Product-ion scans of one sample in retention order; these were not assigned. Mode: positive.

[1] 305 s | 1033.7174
484.373; 999
485.377; 309
486.380; 47
500.368; 620
501.372; 188
502.374; 31
520.350; 510
521.354; 162
522.349; 176
523.352; 45
530.322; 40
535.268; 227
536.272; 83
536.346; 274
537.349; 84
538.344; 86

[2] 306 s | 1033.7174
484.373; 999
485.377; 317
486.380; 50
488.367; 37
496.373; 32
500.368; 629
501.372; 183
502.375; 31
520.350; 494
521.353; 158
522.349; 171
523.351; 43
530.322; 58
535.269; 41
536.346; 270
537.349; 83
538.343; 82

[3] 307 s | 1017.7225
472.373; 89
484.373; 999
485.376; 301
486.380; 52
488.369; 35
496.358; 37
500.369; 127
501.372; 43
508.349; 42
520.350; 472
521.354; 136
522.350; 135
523.352; 41
530.322; 31
536.345; 49

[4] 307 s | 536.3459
498.388; 49
500.368; 999
501.371; 301
502.374; 50
533.253; 31

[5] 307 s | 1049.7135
496.373; 44
498.388; 48
500.368; 999
501.371; 306
502.374; 51
534.361; 41
536.346; 477
537.349; 154
538.344; 164
539.346; 40

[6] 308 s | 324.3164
79.021; 122
88.082; 223
93.040; 150
107.057; 133
109.073; 109
121.074; 131
126.011; 93
156.116; 220
164.030; 123
166.049; 112
170.133; 224
184.150; 244
196.061; 439
198.168; 158
208.061; 125
249.090; 159
288.166; 389
324.315; 999

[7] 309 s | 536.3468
410.299; 49
411.301; 35
412.313; 223
413.317; 54
496.373; 72
497.376; 63
498.389; 444
499.392; 137
500.368; 999
501.372; 305
502.373; 46
505.257; 33
507.273; 44
533.253; 295
534.256; 190

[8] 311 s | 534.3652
410.296; 82
412.313; 438
413.316; 112
496.373; 186
497.375; 58
498.388; 999
499.392; 313
500.383; 63
505.258; 38

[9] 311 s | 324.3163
83.054; 127
88.081; 166
93.039; 163
95.055; 89
97.072; 84
107.058; 108
126.012; 111
138.012; 111
156.117; 161
164.031; 83
166.049; 138
170.133; 249
184.150; 167
196.059; 437
249.091; 123
288.166; 353
289.170; 91
324.316; 999

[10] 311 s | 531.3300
412.313; 460
413.316; 73
496.373; 69
498.389; 999
499.392; 193

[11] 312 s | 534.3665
412.313; 438
413.316; 128
498.389; 999
499.392; 319
500.395; 51

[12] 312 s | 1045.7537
498.389; 999
499.393; 299
500.395; 47
534.367; 652
535.370; 210
536.365; 201
537.368; 52

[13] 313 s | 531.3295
412.313; 487
413.316; 79
498.389; 999
499.392; 176

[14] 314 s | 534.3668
412.313; 461
413.316; 130
498.389; 999
499.392; 315
500.395; 49

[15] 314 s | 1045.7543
498.389; 999
499.393; 313
500.395; 48
534.367; 604
535.370; 198
536.365; 197
537.368; 49

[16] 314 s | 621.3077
331.944; 34
393.965; 72
413.971; 53
415.968; 46
455.983; 67
475.990; 68
477.986; 126
535.269; 999
536.271; 393
537.275; 63
540.004; 333
541.006; 43
558.015; 100
621.307; 802

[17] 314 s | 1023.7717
170.133; 84
193.177; 113
289.241; 48
325.220; 34
426.308; 113
427.312; 33
428.307; 34
458.395; 305
459.399; 98
494.373; 999
495.376; 326
496.371; 306
497.374; 80
512.384; 359
513.387; 114
514.382; 108

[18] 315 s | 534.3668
412.313; 462
413.317; 129
498.389; 999
499.393; 318
500.395; 49

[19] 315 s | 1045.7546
412.313; 33
498.390; 999
499.393; 369
500.395; 57
534.367; 640
535.370; 230
536.365; 226
537.368; 55

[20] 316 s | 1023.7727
170.133; 85
193.177; 110
289.241; 48
325.220; 33
390.331; 30
426.309; 112
427.312; 31
428.306; 33
458.396; 305
459.399; 93
494.373; 999
495.377; 309
496.372; 311
497.375; 80
512.384; 345
513.388; 109
514.383; 106

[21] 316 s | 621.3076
393.964; 37
455.984; 31
475.990; 38
477.986; 66
533.253; 35
535.269; 999
536.272; 392
537.275; 74
540.005; 180
545.254; 33
558.015; 58
621.307; 771

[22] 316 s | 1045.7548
412.314; 36
498.390; 999
499.393; 396
500.396; 60
534.367; 677
535.370; 250
536.365; 251
537.368; 60

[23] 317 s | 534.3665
412.314; 470
413.317; 127
498.389; 999
499.393; 313
500.396; 50

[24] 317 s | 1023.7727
170.133; 89
193.177; 118
289.241; 51
325.220; 35
426.309; 114
427.312; 31
428.306; 34
458.396; 321
459.399; 97
494.374; 999
495.377; 310
496.372; 306
497.374; 81
512.384; 331
513.388; 104
514.383; 102

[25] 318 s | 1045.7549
498.390; 999
499.393; 339
500.395; 52
534.367; 616
535.370; 212
536.365; 210
537.368; 53

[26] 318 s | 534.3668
412.313; 462
413.317; 128
498.389; 999
499.393; 313
500.396; 49

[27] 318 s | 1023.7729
170.133; 87
193.177; 114
289.241; 49
325.220; 34
390.331; 30
426.309; 113
427.313; 30
428.307; 34
458.396; 309
459.399; 94
494.374; 999
495.377; 313
496.372; 309
497.375; 81
512.384; 335
513.388; 110
514.382; 100

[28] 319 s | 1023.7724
170.133; 92
193.177; 119
289.242; 49
325.220; 33
390.331; 32
426.309; 116
427.312; 31
428.307; 32
458.396; 319
459.399; 97
494.373; 999
495.377; 317
496.372; 309
497.374; 81
512.384; 337
513.388; 110
514.383; 102

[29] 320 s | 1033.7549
486.389; 717
487.393; 212
498.389; 999
499.393; 310
500.396; 49
522.367; 421
523.370; 127
524.365; 137
525.367; 30
534.367; 581
535.370; 184
536.365; 187
537.367; 47

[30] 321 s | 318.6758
81.038; 103
91.024; 130
105.041; 186
107.057; 106
133.076; 164
164.032; 165
165.039; 99
166.047; 202
167.037; 143
173.038; 169
182.044; 869
194.045; 306
223.074; 94
229.106; 159
235.075; 198
235.105; 103
288.167; 999
289.169; 192

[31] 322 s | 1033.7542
486.389; 707
487.392; 206
488.395; 34
498.389; 999
499.392; 298
500.396; 51
522.366; 417
523.369; 121
524.364; 128
525.366; 37
534.367; 552
535.370; 175
536.365; 180
537.368; 46

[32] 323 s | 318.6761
81.038; 105
91.024; 149
105.041; 199
133.076; 145
164.031; 151
165.038; 120
166.047; 202
167.037; 130
173.038; 134
182.044; 837
194.045; 289
223.074; 97
229.105; 146
235.075; 182
235.106; 114
276.166; 90
288.166; 999
289.170; 210

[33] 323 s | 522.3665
400.312; 500
401.316; 130
486.389; 999
487.392; 303
488.395; 47

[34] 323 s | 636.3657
182.044; 36
194.045; 129
288.166; 265
289.168; 52
457.231; 116
458.233; 43
469.231; 999
470.233; 345
471.230; 114
486.257; 118
487.260; 42
636.366; 798

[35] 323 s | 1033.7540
486.389; 796
487.392; 234
488.397; 36
498.389; 999
499.392; 300
500.397; 49
522.366; 469
523.370; 150
524.364; 137
525.366; 35
534.366; 596
535.370; 166
536.364; 185
537.368; 48

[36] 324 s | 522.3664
400.312; 514
401.316; 123
486.388; 999
487.392; 308
488.395; 44

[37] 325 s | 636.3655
182.044; 43
194.045; 130
288.166; 255
289.169; 47
457.230; 115
458.235; 32
469.230; 999
470.233; 317
471.230; 114
486.258; 117
487.260; 46
636.365; 812

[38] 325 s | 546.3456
84.049; 101
95.055; 124
107.057; 166
121.075; 152
135.092; 198
153.105; 152
170.133; 247
191.161; 999
192.164; 159
227.141; 171
259.228; 120
287.225; 103
422.312; 105
424.295; 93
492.357; 552
493.362; 183
494.355; 186
512.403; 107

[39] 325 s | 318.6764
81.038; 122
91.024; 174
105.041; 219
110.999; 110
133.077; 164
164.031; 199
165.039; 113
166.047; 241
167.038; 129
173.038; 157
182.044; 861
194.045; 302
223.074; 101
229.105; 140
235.074; 215
235.105; 102
288.166; 999
289.170; 194

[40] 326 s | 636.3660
182.046; 32
194.045; 141
288.167; 251
289.170; 44
457.231; 114
458.232; 33
469.231; 999
470.233; 331
471.231; 119
486.257; 103
487.261; 36
595.255; 49
636.364; 720

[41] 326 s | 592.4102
470.357; 257
471.361; 85
533.253; 108
534.256; 30
550.257; 63
551.261; 45
556.432; 999
557.435; 330
558.437; 53

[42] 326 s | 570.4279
95.056; 41
119.059; 42
170.133; 68
259.228; 89
277.241; 83
313.218; 43
410.297; 283
411.301; 80
446.276; 329
447.278; 83
448.273; 105
492.357; 103
496.373; 316
497.377; 102
532.351; 999
533.354; 359
534.349; 340
535.352; 110

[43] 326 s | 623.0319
289.932; 55
331.944; 86
351.952; 57
373.956; 39
393.963; 174
413.971; 85
415.966; 104
455.982; 152
457.978; 50
475.989; 166
477.985; 303
540.004; 807
541.006; 94
558.016; 244
623.032; 999

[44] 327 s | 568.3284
95.055; 34
119.059; 34
170.133; 48
259.228; 70
277.240; 51
323.204; 31
410.298; 341
411.301; 94
446.276; 334
447.279; 90
448.273; 96
492.357; 83
496.374; 316
497.377; 111
532.351; 999
533.354; 335
534.349; 314
535.352; 72

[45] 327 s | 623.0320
269.924; 35
289.931; 56
331.944; 93
351.952; 71
353.948; 37
393.964; 180
413.971; 123
415.967; 110
455.983; 148
457.979; 53
475.990; 175
477.985; 309
540.004; 826
541.004; 83
558.016; 262
623.031; 999

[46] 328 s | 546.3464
84.049; 105
95.056; 142
107.057; 153
109.073; 117
121.075; 160
135.093; 175
153.105; 155
170.133; 212
191.161; 999
192.164; 155
227.141; 147
259.228; 85
422.315; 93
424.295; 83
492.357; 554
493.359; 159
494.353; 144
512.406; 130

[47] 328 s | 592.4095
470.356; 267
471.361; 88
533.254; 80
550.256; 44
551.263; 47
556.432; 999
557.435; 357
558.439; 58

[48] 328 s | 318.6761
79.022; 107
81.036; 118
93.038; 106
105.041; 213
107.058; 103
133.075; 103
164.031; 196
166.047; 232
173.038; 134
182.044; 919
183.049; 115
194.045; 468
223.075; 91
235.074; 197
235.105; 102
276.168; 105
288.166; 999
289.170; 191

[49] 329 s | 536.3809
412.313; 135
413.316; 37
414.328; 442
415.332; 120
498.389; 295
499.392; 93
500.404; 999
501.408; 321
502.410; 51
533.252; 36

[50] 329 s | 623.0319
289.931; 45
290.915; 44
291.927; 40
331.944; 100
351.951; 67
353.949; 49
393.964; 176
413.971; 123
415.966; 116
455.982; 176
457.979; 52
475.989; 167
477.986; 332
540.004; 870
541.007; 99
558.015; 262
623.031; 999

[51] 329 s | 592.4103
470.356; 325
471.360; 101
533.253; 181
534.258; 62
550.255; 109
551.264; 104
556.432; 999
557.436; 356
558.439; 63

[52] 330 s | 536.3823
412.313; 45
414.329; 443
415.332; 127
498.389; 85
500.404; 999
501.408; 326
502.412; 56

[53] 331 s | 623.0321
269.924; 41
289.933; 47
291.927; 37
331.945; 115
351.952; 66
393.964; 184
413.971; 122
415.966; 106
455.983; 155
457.979; 52
475.991; 198
477.985; 323
478.986; 41
540.004; 835
541.007; 91
558.016; 277
623.032; 999

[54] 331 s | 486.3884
277.034; 31
400.311; 71
414.329; 625
415.333; 192
416.336; 31
486.388; 999

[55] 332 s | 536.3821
414.328; 455
415.332; 120
498.389; 62
500.404; 999
501.408; 305
502.410; 49

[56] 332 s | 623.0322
289.931; 53
331.945; 91
351.953; 60
353.947; 38
393.964; 169
413.971; 111
415.967; 116
455.983; 178
457.979; 55
475.989; 161
477.985; 315
540.004; 818
541.006; 88
558.015; 272
559.016; 35
623.032; 999

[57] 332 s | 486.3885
162.069; 28
164.086; 31
277.033; 41
400.313; 64
401.311; 21
414.328; 619
415.332; 187
416.337; 19
452.340; 25
486.388; 999

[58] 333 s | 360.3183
105.041; 999
106.045; 47
122.070; 176
256.249; 35
360.318; 293

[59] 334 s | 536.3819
412.313; 33
414.329; 433
415.332; 120
498.389; 65
500.405; 999
501.408; 322
502.410; 51

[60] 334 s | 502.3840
162.071; 12
277.029; 13
294.063; 11
382.267; 8
413.312; 8
414.329; 64
415.333; 14
428.345; 23
466.362; 220
467.365; 70
468.367; 8
499.391; 17
500.404; 82
502.384; 999

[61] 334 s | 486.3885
162.070; 94
164.085; 144
277.033; 61
294.062; 28
400.312; 92
414.328; 697
415.332; 228
416.338; 32
452.347; 45
486.388; 999

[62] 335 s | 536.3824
412.313; 33
414.328; 469
415.332; 134
498.389; 69
500.405; 999
501.408; 315
502.411; 51

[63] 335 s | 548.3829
426.329; 397
427.332; 115
512.405; 999
513.408; 321
514.412; 53

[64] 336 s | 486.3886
162.070; 53
164.085; 65
277.033; 35
400.312; 71
414.329; 724
415.332; 195
416.336; 35
452.347; 69
453.348; 25
486.388; 999

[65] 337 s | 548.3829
426.329; 430
427.332; 121
512.405; 999
513.408; 330
514.413; 72

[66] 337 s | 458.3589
144.057; 53
145.042; 44
147.053; 50
162.070; 999
163.073; 119
164.086; 316
165.090; 44
222.131; 35
398.299; 236
399.302; 67

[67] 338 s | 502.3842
277.032; 21
413.316; 15
414.329; 118
415.331; 27
466.362; 500
467.364; 169
468.366; 28
499.392; 25
500.404; 175
502.384; 999

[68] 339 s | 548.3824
426.329; 391
427.333; 106
440.346; 31
512.404; 999
513.408; 340
514.412; 66

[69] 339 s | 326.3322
88.045; 20
102.062; 25
158.132; 19
256.250; 508
257.254; 85
326.332; 999

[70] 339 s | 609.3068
355.062; 83
461.226; 37
505.224; 48
523.271; 44
539.259; 35
547.269; 245
548.273; 113
549.249; 98
550.253; 39
563.300; 85
565.312; 53
567.257; 73
589.401; 32
591.295; 179
592.298; 75
607.290; 999
607.413; 181
609.305; 407

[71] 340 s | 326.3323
88.044; 23
102.061; 31
116.079; 18
158.132; 20
256.250; 485
257.253; 80
326.332; 999

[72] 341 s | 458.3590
93.041; 44
95.056; 75
107.057; 69
119.059; 34
123.018; 36
133.078; 41
135.092; 43
144.054; 55
147.053; 37
150.069; 34
162.069; 999
163.073; 178
164.084; 309
193.175; 41
398.298; 289
399.299; 84
455.313; 82
455.360; 40

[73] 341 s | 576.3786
480.378; 457
481.380; 152
537.248; 87
540.400; 999
541.404; 407
542.408; 69
576.378; 38

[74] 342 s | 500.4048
414.328; 713
415.332; 209
416.335; 30
500.404; 999

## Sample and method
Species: Moorena bouillonii
Mass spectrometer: impact HD
Extract: dichloromethane-methanol (2:1)
Material: cyanobacterial biomass
Latitude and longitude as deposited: 13.44 N, 144.64 E
Setting: Guam
Shrimp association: nonshrimp
Title: Moorena bouillonii extracts
